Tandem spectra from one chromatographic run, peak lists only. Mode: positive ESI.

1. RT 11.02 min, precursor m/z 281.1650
1) 151.0283 / 100
2) 150.0270 / 83
3) 149.0227 / 62
4) 281.1648 / 25
5) 207.0913 / 18
6) 206.0895 / 9
7) 205.0869 / 4
8) 121.0294 / 4
9) 122.0319 / 4
10) 123.0342 / 3

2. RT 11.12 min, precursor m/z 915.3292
1) 915.3318 / 100
2) 611.8783 / 31
3) 610.8696 / 29
4) 612.8850 / 19
5) 613.8912 / 6
6) 609.8735 / 2
7) 601.5172 / 2

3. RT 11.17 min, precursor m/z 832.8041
1) 832.8121 / 100
2) 535.5446 / 44
3) 559.5447 / 33
4) 774.8354 / 9
5) 561.5591 / 8
6) 533.5263 / 7
7) 647.5932 / 6
8) 717.6699 / 4
9) 745.4806 / 2
10) 670.6406 / 2

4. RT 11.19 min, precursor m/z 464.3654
1) 74.0993 / 100
2) 343.0168 / 22
3) 447.1192 / 20
4) 423.3151 / 8
5) 327.0326 / 8
6) 88.1116 / 6
7) 149.0238 / 6
8) 207.0294 / 6
9) 429.1036 / 5
10) 339.3496 / 4

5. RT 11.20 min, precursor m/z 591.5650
1) 591.5695 / 100
2) 574.3937 / 7
3) 340.3889 / 4
4) 535.6132 / 4
5) 285.3334 / 3
6) 284.3341 / 3
7) 341.3917 / 3
8) 535.5886 / 2
9) 284.3200 / 2
10) 327.3824 / 2

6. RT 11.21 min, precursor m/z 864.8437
1) 591.5660 / 100
2) 565.5487 / 59
3) 577.5147 / 30
4) 593.5843 / 22
5) 563.5375 / 17
6) 847.8084 / 15
7) 782.5755 / 6
8) 579.5341 / 5
9) 619.5970 / 5
10) 549.4778 / 5

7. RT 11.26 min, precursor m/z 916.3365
1) 916.3406 / 100
2) 611.8782 / 40
3) 612.8847 / 38
4) 613.8889 / 14
5) 610.8732 / 3
6) 614.8949 / 2
7) 619.6047 / 1

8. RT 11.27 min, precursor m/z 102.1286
1) 102.1281 / 100
2) 60.0475 / 75
3) 60.0841 / 31
4) 58.0681 / 12
5) 74.0983 / 7
6) 57.0735 / 3

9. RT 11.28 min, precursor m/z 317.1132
1) 256.9601 / 100
2) 300.1620 / 81
3) 256.9762 / 42
4) 300.2049 / 27
5) 282.2504 / 26
6) 134.1064 / 24
7) 300.2599 / 18
8) 300.3088 / 18
9) 257.0486 / 17
10) 128.9542 / 12

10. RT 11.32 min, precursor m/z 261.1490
1) 98.9744 / 100
2) 201.0623 / 82
3) 98.9823 / 66
4) 160.0046 / 62
5) 140.9769 / 49
6) 140.0046 / 44
7) 156.9815 / 31
8) 99.9814 / 25
9) 159.9949 / 21
10) 139.9970 / 19

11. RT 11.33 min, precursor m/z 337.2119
1) 59.0633 / 100
2) 337.2127 / 67
3) 279.0956 / 6

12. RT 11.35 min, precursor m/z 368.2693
1) 88.1133 / 100
2) 368.2688 / 55
3) 89.1160 / 48
4) 90.1210 / 10
5) 199.9641 / 8
6) 102.1255 / 4
7) 323.3206 / 4
8) 351.2495 / 3

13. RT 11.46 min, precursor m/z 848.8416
1) 575.5020 / 100
2) 551.5030 / 35
3) 575.5742 / 29
4) 549.5593 / 23
5) 577.5905 / 20
6) 549.4891 / 14
7) 577.5157 / 11
8) 663.6166 / 7
9) 533.5329 / 5
10) 589.5936 / 3

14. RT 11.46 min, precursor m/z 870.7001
1) 870.7039 / 100
2) 685.6198 / 9
3) 184.0731 / 7
4) 582.5425 / 6
5) 853.7275 / 4
6) 592.6661 / 4
7) 573.4834 / 4
8) 581.5407 / 4
9) 583.5460 / 3
10) 599.5122 / 3

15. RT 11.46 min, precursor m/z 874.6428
1) 689.6419 / 100
2) 575.5004 / 29
3) 601.5198 / 21
4) 575.5773 / 16
5) 577.5197 / 15
6) 603.6052 / 14
7) 603.5353 / 6
8) 857.7738 / 4
9) 577.5816 / 4

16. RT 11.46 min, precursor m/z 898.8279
1) 620.7016 / 100
2) 601.5179 / 28
3) 599.4993 / 17
4) 881.7546 / 10
5) 713.6464 / 4

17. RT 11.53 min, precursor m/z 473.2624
1) 473.2648 / 100
2) 413.2654 / 29
3) 59.0636 / 14
4) 361.2018 / 5
5) 88.1141 / 4
6) 305.1351 / 3
7) 417.2452 / 3
8) 412.9566 / 2
9) 438.2088 / 1
10) 417.2679 / 1

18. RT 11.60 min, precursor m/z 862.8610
1) 862.8572 / 100
2) 591.6059 / 34
3) 563.5737 / 29
4) 589.5888 / 29
5) 533.5257 / 10
6) 561.5606 / 4
7) 535.5444 / 3
8) 845.8347 / 3
9) 575.5753 / 3
10) 519.5165 / 2

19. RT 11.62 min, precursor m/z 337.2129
1) 59.0632 / 100
2) 337.2125 / 70
3) 279.0912 / 3

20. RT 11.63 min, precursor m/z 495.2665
1) 413.2665 / 100
2) 495.2688 / 24
3) 477.2309 / 14
4) 301.1382 / 7
5) 344.9861 / 4
6) 407.4095 / 3

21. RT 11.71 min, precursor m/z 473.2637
1) 473.2661 / 100
2) 413.2675 / 28
3) 59.0640 / 10
4) 415.2570 / 7
5) 301.1315 / 5
6) 361.1902 / 4
7) 432.1887 / 3
8) 88.1128 / 2
9) 357.1465 / 1
10) 305.1276 / 1

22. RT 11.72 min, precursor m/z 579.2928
1) 301.1411 / 100
2) 579.2885 / 19

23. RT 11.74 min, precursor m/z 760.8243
1) 760.8214 / 100
2) 184.0734 / 56
3) 758.4061 / 2
4) 758.1549 / 2

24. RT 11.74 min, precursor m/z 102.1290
1) 102.1282 / 100
2) 60.0477 / 85
3) 60.0845 / 29
4) 58.0690 / 13
5) 74.0987 / 8

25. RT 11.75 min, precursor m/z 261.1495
1) 98.9763 / 100
2) 242.9686 / 86
3) 200.9733 / 78
4) 160.0037 / 58
5) 160.0428 / 47
6) 99.9847 / 37
7) 202.0398 / 35
8) 201.0085 / 35
9) 201.0658 / 35
10) 142.0357 / 29

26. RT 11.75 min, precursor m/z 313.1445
1) 149.0232 / 100
2) 91.0561 / 75
3) 313.1473 / 49
4) 205.0862 / 26
5) 296.1962 / 10
6) 269.0406 / 8
7) 227.9937 / 8
8) 105.0304 / 6
9) 222.1238 / 5
10) 254.1486 / 5

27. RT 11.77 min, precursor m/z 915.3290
1) 915.3293 / 100
2) 611.8792 / 28
3) 610.8708 / 28
4) 612.8830 / 17
5) 613.8901 / 6
6) 609.8659 / 3
7) 614.9005 / 1

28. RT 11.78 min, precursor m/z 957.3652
1) 957.3636 / 100
2) 872.7612 / 12
3) 871.7612 / 6
4) 59.0631 / 4
5) 678.7430 / 2
6) 897.6228 / 1
7) 872.4611 / 1

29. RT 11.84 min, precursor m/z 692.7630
1) 692.7617 / 100
2) 414.2700 / 31
3) 577.5184 / 25
4) 413.2663 / 23
5) 301.1404 / 10
6) 302.1438 / 7
7) 282.3175 / 3
8) 244.2623 / 3
9) 328.3559 / 2
10) 286.3121 / 1

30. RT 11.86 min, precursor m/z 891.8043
1) 891.8091 / 100
2) 620.6472 / 35
3) 592.6093 / 29
4) 618.6243 / 20
5) 562.5664 / 18
6) 619.6331 / 17
7) 591.6118 / 16
8) 804.5543 / 14
9) 617.6272 / 9
10) 874.8817 / 8

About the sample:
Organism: Mus musculus
Study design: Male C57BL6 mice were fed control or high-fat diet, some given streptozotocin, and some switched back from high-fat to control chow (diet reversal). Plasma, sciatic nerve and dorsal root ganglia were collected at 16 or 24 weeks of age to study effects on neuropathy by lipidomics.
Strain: C57BL/6
Treatment: high-fat diet plus streptozotocin
Time: 24 weeks of age
Material: dorsal root ganglia
Study: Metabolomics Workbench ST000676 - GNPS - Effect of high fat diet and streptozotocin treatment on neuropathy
